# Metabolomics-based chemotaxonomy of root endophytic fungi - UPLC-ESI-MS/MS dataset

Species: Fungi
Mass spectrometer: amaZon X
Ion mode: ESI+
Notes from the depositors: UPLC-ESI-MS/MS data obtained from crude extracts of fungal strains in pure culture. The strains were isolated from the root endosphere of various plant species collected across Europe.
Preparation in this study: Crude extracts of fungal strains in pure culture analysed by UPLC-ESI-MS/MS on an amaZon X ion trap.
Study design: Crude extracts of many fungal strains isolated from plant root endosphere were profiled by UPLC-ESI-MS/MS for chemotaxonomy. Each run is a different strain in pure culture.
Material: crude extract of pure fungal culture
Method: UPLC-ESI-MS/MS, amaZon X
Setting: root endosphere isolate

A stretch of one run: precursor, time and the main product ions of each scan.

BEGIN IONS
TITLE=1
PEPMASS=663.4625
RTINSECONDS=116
462.1495 75
463.9950 53
479.1780 66
495.1567 204
551.2611 775
552.3271 339
559.4613 59
569.0543 79
600.9281 66
606.3048 84
607.2540 999
607.4227 140
608.3587 475
618.9649 62
644.1795 111
645.6198 74
646.5220 53
647.0224 92
END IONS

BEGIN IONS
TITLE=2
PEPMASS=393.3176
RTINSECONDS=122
209.1155 242
223.0220 220
246.0531 227
251.1831 247
253.0542 219
267.1651 923
268.1794 999
269.1183 789
270.0803 240
283.0844 300
297.2092 254
330.2093 274
335.1700 915
353.7404 370
356.3343 427
374.0219 201
376.1736 505
390.3347 199
END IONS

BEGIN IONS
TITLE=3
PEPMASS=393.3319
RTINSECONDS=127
131.1468 234
148.9909 232
169.1778 129
226.9944 181
237.0840 141
241.2103 330
253.0839 119
267.1053 209
268.1177 999
269.2195 425
280.9911 187
288.3035 167
333.1156 109
362.7441 109
366.0491 104
374.2155 111
375.1991 151
376.1471 102
END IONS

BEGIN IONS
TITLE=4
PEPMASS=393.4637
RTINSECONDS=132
149.0113 106
149.9718 275
199.1018 183
213.9934 104
225.0305 154
243.0845 119
252.1722 97
255.2404 116
267.2671 157
268.1385 999
269.0272 133
279.9932 107
296.9592 121
335.2994 96
336.1409 125
348.1477 135
372.0263 112
375.1158 132
END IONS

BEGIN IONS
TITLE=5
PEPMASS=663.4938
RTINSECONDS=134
273.9907 46
335.0674 51
468.0449 53
474.9279 52
495.1364 109
551.2777 455
552.2501 213
598.9080 43
602.0192 61
607.2829 999
608.2883 223
609.3380 49
628.4285 73
633.1155 57
642.9595 42
646.2049 45
654.3588 45
654.8036 42
END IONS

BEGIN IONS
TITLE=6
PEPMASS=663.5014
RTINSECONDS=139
262.0223 150
384.1238 142
491.8082 86
495.2021 182
549.9921 69
551.2357 764
552.1495 212
552.3226 102
553.3261 107
606.8490 138
607.3085 999
608.2668 308
616.9316 78
617.9188 78
627.7700 118
629.1157 174
644.0251 79
646.5717 91
END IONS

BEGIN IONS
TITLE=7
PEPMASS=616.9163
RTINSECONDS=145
320.1296 999
355.0532 204
359.8954 207
360.9596 178
427.1786 211
429.0229 202
517.3030 228
569.8031 265
572.0988 186
579.4604 180
579.9433 209
580.9136 183
581.1816 197
581.4336 211
590.8787 201
591.4960 181
599.9260 285
615.2408 230
END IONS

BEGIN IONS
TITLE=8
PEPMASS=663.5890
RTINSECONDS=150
397.9281 133
424.0844 122
495.2543 116
512.3655 134
514.8353 166
529.3034 140
551.2284 691
552.2939 235
599.1876 133
600.1371 121
607.2943 999
608.2573 417
617.5854 101
626.3350 90
626.8974 94
643.9496 92
645.1528 99
647.1295 100
END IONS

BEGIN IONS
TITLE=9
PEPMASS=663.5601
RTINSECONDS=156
334.1381 113
411.2096 70
419.1156 104
465.9323 182
466.2610 68
493.0847 65
495.2534 115
496.3503 96
543.1156 82
551.2781 551
552.1248 69
580.1154 81
586.1780 84
600.0729 155
607.3198 999
608.2473 293
643.9911 109
653.7408 111
END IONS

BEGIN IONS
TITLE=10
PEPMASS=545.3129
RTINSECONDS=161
316.0411 445
332.0672 331
335.0620 878
336.7469 544
387.8047 373
475.2733 324
480.9041 348
483.3597 412
483.9494 408
500.0427 635
510.1460 405
516.0844 338
517.1552 475
526.0391 557
527.2305 849
528.1479 999
529.1723 416
529.3997 480
END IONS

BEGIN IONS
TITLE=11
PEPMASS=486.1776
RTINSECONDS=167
301.0605 71
319.9434 87
320.9151 152
321.2776 93
321.7797 65
322.0490 56
323.0062 69
334.0378 705
335.0503 108
336.0167 65
377.9534 132
410.0097 212
437.9780 86
438.9833 97
440.0522 57
467.9683 999
468.4154 129
468.9868 261
END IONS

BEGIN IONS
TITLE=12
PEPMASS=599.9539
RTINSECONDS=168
393.9712 132
415.0176 136
416.0703 216
418.0010 66
421.8112 83
422.0382 220
423.0038 351
441.0541 225
470.0002 181
536.0776 999
537.1195 264
538.0774 580
551.8981 97
553.8517 71
581.0787 92
581.9834 625
582.8263 151
583.0314 128
END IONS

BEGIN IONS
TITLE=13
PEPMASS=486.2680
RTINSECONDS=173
295.9326 203
302.9836 386
320.9883 302
325.0859 256
333.9841 699
334.9631 282
348.7317 212
377.9581 233
411.0426 256
437.1720 218
437.9164 559
440.0181 480
442.0303 339
442.9738 282
458.2728 206
468.0068 999
468.9941 212
470.0326 215
END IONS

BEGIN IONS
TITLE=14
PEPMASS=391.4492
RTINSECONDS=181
148.9771 350
199.1418 440
233.8658 727
241.2209 484
243.1466 382
249.2108 374
267.1889 999
268.1406 414
284.9633 403
290.8966 378
319.0530 396
321.2723 430
342.1155 383
348.9312 623
355.0338 694
360.9905 440
372.1019 811
388.7111 427
END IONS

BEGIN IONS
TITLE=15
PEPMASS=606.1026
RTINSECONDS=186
244.9146 545
353.2405 759
376.1229 493
377.1467 516
387.9702 600
422.0060 663
475.1034 557
506.1780 543
526.0223 478
542.0531 654
559.2347 719
561.4599 511
569.8972 647
579.5237 744
586.9722 515
587.3276 810
587.8799 999
589.1050 568
END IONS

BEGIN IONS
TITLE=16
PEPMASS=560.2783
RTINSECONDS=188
217.1714 999
277.1154 289
351.3980 306
358.0530 303
399.0843 284
408.0529 382
412.0906 376
418.0540 358
482.2417 376
497.2321 475
498.1388 662
499.0118 425
515.0659 286
523.0884 398
528.1008 293
531.8407 526
540.9923 710
542.1195 469
END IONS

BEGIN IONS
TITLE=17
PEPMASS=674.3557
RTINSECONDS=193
244.0872 177
332.0757 47
334.0543 37
335.1302 45
336.1114 49
432.1302 41
492.1521 37
493.9280 32
504.1643 999
505.1729 301
548.1801 38
558.1473 35
566.9696 39
613.0629 43
614.2011 46
639.1028 79
655.0217 38
665.3607 53
END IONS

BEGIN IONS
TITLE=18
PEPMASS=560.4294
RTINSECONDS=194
217.0846 999
229.0115 163
280.0223 184
289.7100 162
295.1291 173
312.9905 185
330.0486 276
330.2489 213
344.0356 228
349.9713 203
443.2408 199
499.1075 211
515.0833 219
541.1039 162
542.2487 450
543.0352 186
544.1239 149
547.0671 169
END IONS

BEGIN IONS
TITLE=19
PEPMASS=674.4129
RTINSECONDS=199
244.0904 238
245.0999 18
458.4968 19
504.1540 999
505.1430 294
506.1041 61
507.1159 23
559.4285 18
562.0278 18
605.8857 28
607.3967 20
609.8828 45
612.1711 19
615.7734 23
625.8660 18
627.1093 32
655.9352 53
658.0975 31
END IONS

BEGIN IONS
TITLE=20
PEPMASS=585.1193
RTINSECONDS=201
288.1134 163
344.1403 999
345.1401 251
370.9650 177
371.2044 260
372.1649 183
415.8164 197
417.0739 340
438.1844 248
453.9998 279
530.2792 194
539.2998 176
557.2166 195
560.8704 171
565.1350 153
566.1321 468
567.0072 249
567.9453 175
END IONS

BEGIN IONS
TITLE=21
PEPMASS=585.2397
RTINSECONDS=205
334.0757 97
343.0121 100
344.1553 999
344.3206 147
345.1124 250
355.1159 104
370.9863 105
374.9666 104
405.9349 122
438.2533 126
454.2364 97
468.2635 106
486.2643 170
539.0422 167
566.9041 102
567.1702 176
569.1571 138
575.0220 118
END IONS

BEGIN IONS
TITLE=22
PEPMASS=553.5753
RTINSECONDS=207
227.0647 63
244.1239 999
245.0740 347
343.1557 120
359.0223 54
407.2870 71
440.9506 64
463.9710 57
489.0486 77
489.9599 113
490.1554 60
504.0023 108
509.1309 64
512.0477 59
534.0561 76
535.1711 107
536.1681 68
537.2100 81
END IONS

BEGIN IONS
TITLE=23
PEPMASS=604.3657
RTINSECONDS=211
169.1176 24
197.0999 56
227.0816 42
293.0673 31
326.1646 115
327.1095 24
342.1359 29
344.1289 28
360.1071 115
461.2575 115
462.2349 43
471.1769 36
489.1705 999
490.1927 306
491.1953 33
507.2215 66
586.2085 26
587.2195 31
END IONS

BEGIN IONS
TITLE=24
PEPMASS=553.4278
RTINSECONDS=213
227.1125 94
244.1063 999
245.1035 613
246.0084 48
286.2106 47
296.2090 48
343.1393 250
344.1364 53
392.9957 50
441.1729 47
445.8954 104
491.0738 47
519.0060 61
522.2495 58
534.0646 71
534.8564 50
536.1987 129
537.0282 54
END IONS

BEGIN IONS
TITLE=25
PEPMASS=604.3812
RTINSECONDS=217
227.0196 64
229.0504 55
306.0328 54
326.1722 89
331.0714 81
360.1570 95
461.0771 98
471.1721 72
489.1553 999
490.1761 424
491.0868 86
543.0785 82
569.9145 47
585.0025 55
585.9888 74
587.0178 158
587.9021 56
590.9716 47
END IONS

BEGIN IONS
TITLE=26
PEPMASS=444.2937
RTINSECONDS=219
199.1714 131
231.0925 152
244.1372 108
276.0852 155
276.2523 196
282.0792 155
288.2209 247
342.0269 131
364.1354 128
402.2687 121
408.0646 119
415.9407 174
425.0462 147
426.2326 999
427.0914 131
427.3448 138
428.1383 443
436.5220 156
END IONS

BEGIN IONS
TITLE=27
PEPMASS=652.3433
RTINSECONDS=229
227.0526 24
228.0856 10
244.1239 716
245.1420 66
296.1760 11
310.1747 12
381.2405 46
382.1980 12
409.2277 87
410.2773 26
440.2248 999
441.2207 192
442.1971 12
506.3013 11
553.3411 11
633.0312 12
634.0983 11
END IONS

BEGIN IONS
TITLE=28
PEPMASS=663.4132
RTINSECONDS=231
343.0876 218
392.0450 436
407.1126 256
454.0729 416
495.3358 298
535.3970 219
551.2723 835
552.2368 829
599.0578 591
599.9511 414
600.1100 299
607.3115 999
608.3163 912
618.9113 234
632.0096 269
644.2198 559
645.0212 512
646.0583 513
END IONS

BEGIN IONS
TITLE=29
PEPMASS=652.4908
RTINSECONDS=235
227.0158 38
244.0960 688
245.0854 91
296.1014 20
381.3062 19
409.2425 116
410.2791 42
437.4288 20
440.2144 999
441.2327 223
442.2300 59
516.4918 20
546.9039 18
588.9397 18
624.0393 21
634.0758 36
635.0810 18
636.2177 19
END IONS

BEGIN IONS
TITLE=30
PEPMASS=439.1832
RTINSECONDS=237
139.0532 365
231.0389 816
322.0988 999
329.0338 442
335.9488 309
353.2646 448
379.1284 448
390.1153 380
394.2535 290
394.9430 380
415.0959 297
420.0233 452
420.1868 301
421.0184 754
421.1768 334
421.4308 297
422.0111 512
423.1732 591
END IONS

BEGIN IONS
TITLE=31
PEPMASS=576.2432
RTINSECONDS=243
183.1139 233
211.1174 382
251.1338 629
252.1530 59
326.1848 847
327.1104 162
439.2871 91
461.1997 999
461.9255 76
462.2798 467
463.2521 62
470.1086 61
514.9836 70
531.9790 59
540.0116 104
541.0316 79
557.0674 112
558.1812 57
END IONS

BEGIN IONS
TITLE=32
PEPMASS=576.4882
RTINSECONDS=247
178.1476 40
183.1466 165
184.2196 32
211.1395 395
212.1570 35
223.1589 83
251.1328 418
252.1504 69
326.1597 912
327.2090 108
392.1746 59
433.2738 39
439.2197 61
440.2680 60
461.2231 999
462.2336 256
512.1305 35
558.1663 62
END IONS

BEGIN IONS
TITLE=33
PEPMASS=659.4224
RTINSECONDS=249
245.0866 224
246.0595 32
377.0683 23
387.1686 85
415.1274 100
415.3221 17
416.1754 54
489.1609 999
490.1615 225
491.1278 32
497.0002 42
498.1154 20
498.9146 14
529.8793 16
579.9482 15
640.0800 31
641.0807 17
642.1638 18
END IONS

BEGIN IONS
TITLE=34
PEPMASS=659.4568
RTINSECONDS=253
245.1257 308
331.0334 88
355.2869 56
415.2042 139
488.7495 57
489.1606 999
490.1804 283
491.2762 87
532.1548 60
533.0152 283
534.1016 117
574.6099 58
605.8982 59
611.7316 57
640.0714 100
640.9313 110
641.9184 92
650.0792 62
END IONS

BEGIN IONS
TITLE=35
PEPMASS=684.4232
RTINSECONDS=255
230.0989 723
231.0641 176
342.1455 178
356.2031 278
427.1287 402
428.1569 151
455.2686 999
456.0575 187
456.2849 339
605.9620 142
609.6189 135
620.1741 167
664.9727 339
665.2131 171
665.9968 247
666.2222 225
667.1906 353
667.9277 148
END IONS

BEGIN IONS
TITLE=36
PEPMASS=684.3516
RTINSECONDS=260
230.0597 353
341.0156 163
356.0652 200
357.0170 151
427.1675 209
455.1677 999
456.2659 183
568.0654 177
591.1983 163
607.9289 191
620.1158 291
622.1238 228
622.9413 252
625.2784 173
648.1030 379
651.0521 497
666.1171 448
667.0673 145
END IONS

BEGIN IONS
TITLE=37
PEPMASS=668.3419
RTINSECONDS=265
229.1046 97
338.1525 51
440.2017 999
441.1693 236
465.0321 46
569.0900 86
578.0750 45
589.9225 61
606.0584 173
621.9310 79
622.1487 68
626.0280 50
634.2672 50
649.1245 137
650.0450 133
650.3677 107
651.0133 81
652.2894 62
END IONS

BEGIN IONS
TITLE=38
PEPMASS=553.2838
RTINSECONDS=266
229.1113 110
244.0699 57
326.1572 999
327.1779 261
419.1872 30
463.2043 43
465.1777 41
483.3971 27
495.0750 34
496.4333 27
505.9312 32
507.2246 247
508.2148 102
533.8044 30
534.1163 78
535.1475 77
536.1404 56
537.2109 30
END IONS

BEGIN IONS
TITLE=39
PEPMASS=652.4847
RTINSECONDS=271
244.1103 586
440.1728 536
440.3387 212
441.2498 199
564.1365 317
588.2246 419
589.1317 539
590.1168 366
591.1520 308
592.1630 219
609.9663 199
616.0059 235
632.9163 223
634.0950 278
635.0374 999
635.2789 567
636.1664 227
643.4605 211
END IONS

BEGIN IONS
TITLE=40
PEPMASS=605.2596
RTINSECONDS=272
353.0399 269
354.2002 421
364.1100 259
408.0541 270
489.1994 227
493.6802 260
525.4341 999
527.3898 308
528.1545 367
541.1180 243
542.1040 658
543.1437 320
559.1781 450
560.0415 256
586.1086 483
586.9895 243
587.9912 504
588.9184 250
END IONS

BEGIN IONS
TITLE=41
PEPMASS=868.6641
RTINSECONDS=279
414.3067 68
415.3612 47
624.0532 21
722.4086 283
723.4066 268
724.4203 113
804.2251 21
823.9957 20
830.1126 25
848.0762 36
848.3931 27
849.1609 37
849.6424 20
850.5060 999
851.4600 549
852.4368 193
866.4910 406
866.7391 57
END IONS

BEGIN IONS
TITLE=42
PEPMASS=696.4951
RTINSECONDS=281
258.0770 84
455.9961 59
565.2201 80
618.9977 57
631.1326 125
632.0469 80
634.0558 73
649.0859 61
649.9740 60
660.7561 68
663.2153 60
665.1021 67
677.0834 76
677.8542 173
678.0748 132
679.0222 158
679.3013 113
679.8145 999
END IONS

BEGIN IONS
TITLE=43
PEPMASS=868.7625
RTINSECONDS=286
570.0022 39
599.1055 30
720.2899 63
722.4393 63
723.3225 104
724.3840 42
803.2999 33
804.0153 44
805.2685 34
818.1470 31
848.0913 51
849.0378 61
849.9935 32
850.4573 741
851.4392 462
852.4158 370
852.5633 42
866.4521 999
END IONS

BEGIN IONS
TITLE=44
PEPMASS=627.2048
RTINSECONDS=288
229.1334 334
291.0878 97
322.0475 57
337.1623 70
358.0684 97
359.1501 86
360.1042 107
383.1935 999
384.2041 240
415.1916 114
554.2839 62
563.1161 54
565.1927 73
579.9847 64
595.1060 50
608.0180 96
609.1777 107
610.0604 100
END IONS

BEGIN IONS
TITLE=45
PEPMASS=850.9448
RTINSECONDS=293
396.3551 243
397.2781 200
558.3328 41
704.3884 844
705.4016 999
706.3640 466
706.4900 64
END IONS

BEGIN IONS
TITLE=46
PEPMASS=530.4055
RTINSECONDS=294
229.1279 999
230.1246 94
302.1239 339
303.0945 56
306.0250 258
307.0281 77
371.1164 77
376.1542 388
377.2741 74
399.1284 46
400.1275 62
417.0967 67
467.0132 49
485.1749 47
510.9321 48
511.1218 44
512.1929 119
513.1144 64
END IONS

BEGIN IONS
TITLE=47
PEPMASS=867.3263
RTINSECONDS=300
412.2865 108
413.4099 75
414.3828 304
415.3039 99
720.4603 165
721.4041 295
722.4128 999
723.4241 349
850.4776 276
864.5432 52
864.8093 25
END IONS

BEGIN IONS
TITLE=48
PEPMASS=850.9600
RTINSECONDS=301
490.1506 483
503.0740 441
530.1368 343
554.9224 313
704.3060 607
705.3895 490
706.3671 999
707.2711 438
713.1180 511
717.1365 317
731.5020 310
788.0815 440
812.7092 295
817.1434 403
824.8030 338
830.2071 313
832.0283 471
848.4737 531
END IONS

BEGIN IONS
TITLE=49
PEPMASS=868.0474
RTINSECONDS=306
396.3306 24
414.3053 376
415.3454 193
610.1340 22
684.7097 19
721.4065 57
722.4198 999
723.3939 877
724.3785 77
842.8970 29
849.3433 48
850.4448 81
851.4819 30
865.4435 27
END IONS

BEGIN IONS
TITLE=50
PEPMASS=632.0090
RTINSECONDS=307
346.0399 29
347.0276 18
347.9827 49
349.8997 18
353.9920 15
361.9281 12
373.8961 22
375.0328 24
375.9771 999
376.9410 148
377.9642 436
380.7698 18
381.6774 22
385.0218 22
434.0252 28
569.0563 19
585.8491 17
587.0582 15
END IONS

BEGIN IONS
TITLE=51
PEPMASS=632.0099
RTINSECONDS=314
268.0865 163
282.2441 129
376.0061 999
377.0829 213
377.9342 309
466.8920 125
473.0821 190
503.0721 208
535.0735 125
567.9607 125
588.0947 135
596.2693 126
600.0920 132
600.5540 137
613.1200 247
614.1105 423
615.2083 192
616.1602 197
END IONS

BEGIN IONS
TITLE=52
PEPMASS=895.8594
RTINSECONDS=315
424.4471 73
441.3291 193
442.2544 101
605.2126 63
645.0847 69
731.6782 61
749.4051 438
749.5657 65
750.4166 656
751.4127 334
773.6168 62
849.3895 91
850.4417 265
851.4688 161
858.2883 93
876.1591 67
893.4796 999
895.8647 111
END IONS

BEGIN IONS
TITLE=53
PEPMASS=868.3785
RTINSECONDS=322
380.2979 25
396.3231 18
397.3215 13
398.3183 18
399.3706 14
414.3617 37
704.4271 21
705.5048 18
706.4006 23
707.4657 17
720.4009 14
722.4471 68
723.4339 52
724.3836 16
850.4846 999
851.4488 466
852.4373 14
866.5086 837
END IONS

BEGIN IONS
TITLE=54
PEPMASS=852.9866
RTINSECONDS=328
398.3088 301
399.3167 254
706.3731 775
706.6337 209
707.4263 999
708.4296 496
END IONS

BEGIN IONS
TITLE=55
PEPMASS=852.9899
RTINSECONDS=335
398.3943 354
399.4471 114
706.4344 776
707.4242 999
708.3434 256
765.4613 45
850.5773 141
END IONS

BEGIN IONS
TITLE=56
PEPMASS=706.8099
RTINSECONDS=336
366.3456 36
380.1247 49
380.4056 49
381.2983 29
398.3332 835
399.4043 279
400.2470 33
560.3485 999
561.3619 690
562.2740 158
562.4438 143
704.4771 36
704.6586 34
END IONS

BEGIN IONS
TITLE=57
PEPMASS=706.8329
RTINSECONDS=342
380.3308 88
381.3617 59
398.3544 598
399.3721 345
400.3435 77
560.3319 999
561.3532 836
562.2856 185
562.4526 65
643.0974 37
644.0436 36
688.4465 101
689.2701 75
690.1189 47
704.5324 117
END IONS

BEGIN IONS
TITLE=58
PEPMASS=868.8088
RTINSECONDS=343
398.3847 92
399.3367 115
503.0347 48
704.2550 192
706.3798 555
707.3926 318
708.4141 219
722.4357 344
723.4216 373
724.4282 146
804.1826 49
823.2036 52
848.2347 111
849.1661 142
850.4380 252
851.4086 228
865.4595 61
866.5038 999
END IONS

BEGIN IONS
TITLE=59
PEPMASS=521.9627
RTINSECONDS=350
273.1077 378
386.1993 288
457.0893 171
467.1293 243
476.0426 178
477.1042 216
481.1982 236
484.3151 525
485.1928 153
486.3765 154
487.2244 236
489.9980 257
502.3361 999
503.1839 873
504.1769 499
505.1942 471
513.6766 170
520.2279 214
END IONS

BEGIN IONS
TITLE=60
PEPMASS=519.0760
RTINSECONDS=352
243.0294 111
386.2562 185
423.1770 107
431.2564 119
432.1972 147
457.9586 107
472.2106 255
474.0941 128
482.2516 169
483.1836 151
485.2238 134
488.1593 118
496.6990 148
499.2667 198
500.2925 653
501.2564 695
502.2496 999
503.2337 171
END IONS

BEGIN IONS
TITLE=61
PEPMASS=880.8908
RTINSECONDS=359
467.2412 111
500.3951 55
511.1484 56
515.2417 89
573.2577 57
734.4343 854
735.4029 999
736.4232 331
780.1157 59
811.3344 56
815.2140 81
834.6122 80
860.0630 70
860.3872 121
861.4682 60
863.4131 82
878.4931 132
878.7001 60
END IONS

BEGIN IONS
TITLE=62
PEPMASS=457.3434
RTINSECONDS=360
263.1711 143
283.2062 153
317.1102 629
318.0998 871
319.0995 121
365.2176 115
385.2737 108
397.2105 165
403.2140 332
419.2041 125
421.2472 688
422.2370 155
423.2371 163
437.1955 196
438.2392 219
439.2316 999
440.2718 331
441.2297 382
END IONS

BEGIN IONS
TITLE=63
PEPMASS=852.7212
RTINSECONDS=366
380.3111 39
395.2021 46
397.3645 63
398.3255 231
399.3083 120
561.3680 34
706.4055 899
707.4172 999
708.4021 284
761.2928 34
814.2642 48
832.2831 66
833.7333 42
834.4326 80
835.1561 42
850.5637 284
END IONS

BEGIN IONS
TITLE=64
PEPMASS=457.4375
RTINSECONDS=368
281.1423 129
283.1508 254
317.1545 234
318.0469 332
345.1702 188
363.2025 235
381.1924 143
395.2519 180
403.2527 345
404.2663 197
421.2487 740
422.2436 236
423.2259 142
437.2745 173
438.2436 253
439.2264 999
440.2188 363
441.2342 423
END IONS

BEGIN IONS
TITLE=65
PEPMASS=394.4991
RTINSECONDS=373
126.0845 236
173.1426 582
221.1679 250
239.1620 265
241.1129 217
249.1349 244
259.1977 234
267.1472 999
269.1987 239
281.1459 235
282.2401 405
283.1890 261
375.2778 510
376.1662 491
377.2271 467
378.2872 453
379.3063 479
381.4289 202
END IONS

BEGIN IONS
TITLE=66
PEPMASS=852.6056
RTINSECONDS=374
381.3839 60
398.3477 237
399.2795 165
706.4178 999
707.3823 635
708.3495 249
757.8221 39
762.3344 50
788.9789 42
805.2415 45
814.2954 56
817.2245 42
819.2265 96
832.2239 93
833.3229 73
834.3753 89
835.3009 43
850.4844 389
END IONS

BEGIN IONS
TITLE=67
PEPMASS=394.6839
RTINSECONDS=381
133.1088 221
157.1058 338
173.0652 337
199.1048 215
255.1265 288
267.1770 344
268.1918 598
269.1492 367
282.2467 602
283.2119 297
311.1152 254
349.0612 280
357.2508 232
366.2460 230
375.2240 999
376.2152 428
377.1755 709
381.2858 495
END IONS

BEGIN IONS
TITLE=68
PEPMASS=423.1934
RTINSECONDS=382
215.1198 119
265.1196 112
281.1327 381
282.1293 163
283.1302 159
311.1793 141
321.1609 159
325.2214 123
333.2050 113
335.1770 395
347.1909 155
351.2340 115
361.2118 112
387.2401 116
403.2561 999
404.2139 377
405.2514 830
406.2388 285
END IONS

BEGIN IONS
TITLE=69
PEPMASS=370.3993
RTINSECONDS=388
121.1134 220
123.1641 999
124.1459 113
139.1156 62
154.1550 416
199.1765 44
216.0532 37
217.0856 407
217.8124 94
218.1699 116
257.0918 40
307.1678 41
314.1924 84
332.1390 35
337.2405 42
341.1470 45
350.2901 102
351.1644 140
END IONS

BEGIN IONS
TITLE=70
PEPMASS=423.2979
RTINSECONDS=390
225.1101 89
237.1014 90
261.1142 134
281.1542 151
283.1467 244
307.1667 95
309.1736 131
311.2211 148
325.1470 210
335.1934 117
365.1469 94
386.1893 116
387.2138 156
393.2350 171
403.2176 383
404.2298 225
405.2580 999
406.1883 133
END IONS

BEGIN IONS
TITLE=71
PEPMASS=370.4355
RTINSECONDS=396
123.1476 660
227.0932 181
231.1055 282
241.1747 160
245.0114 184
257.0030 283
259.0529 167
265.0842 156
295.1208 178
305.9950 190
327.3967 223
333.1742 314
334.1470 190
338.1469 181
351.2297 999
353.3127 340
354.2239 286
363.0867 227
END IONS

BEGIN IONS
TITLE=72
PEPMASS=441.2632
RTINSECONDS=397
213.0773 58
263.1642 74
281.0915 56
283.1964 88
299.1617 79
307.1729 65
315.1502 56
353.1598 103
403.2300 112
404.3231 73
405.2672 320
406.1698 106
412.3366 52
421.2338 286
422.2359 162
423.2585 999
424.2783 239
425.3245 89
END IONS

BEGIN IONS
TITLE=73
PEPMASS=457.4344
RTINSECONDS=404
263.1564 245
265.1491 158
281.1341 222
299.1630 151
333.1565 130
335.1299 125
385.3276 189
391.2198 134
403.2589 506
404.1957 138
421.2573 708
422.2493 207
423.2165 126
437.2303 226
438.2283 268
439.2261 999
440.2675 350
441.2638 210
END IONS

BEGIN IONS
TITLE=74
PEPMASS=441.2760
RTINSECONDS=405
233.1804 212
263.1142 121
265.1305 117
267.2025 125
281.1773 109
283.1313 84
299.1398 88
347.2114 253
348.2114 99
365.1937 164
393.2600 117
403.2348 257
405.2764 451
406.2140 97
421.2495 890
422.2361 302
423.2651 999
424.2179 209
END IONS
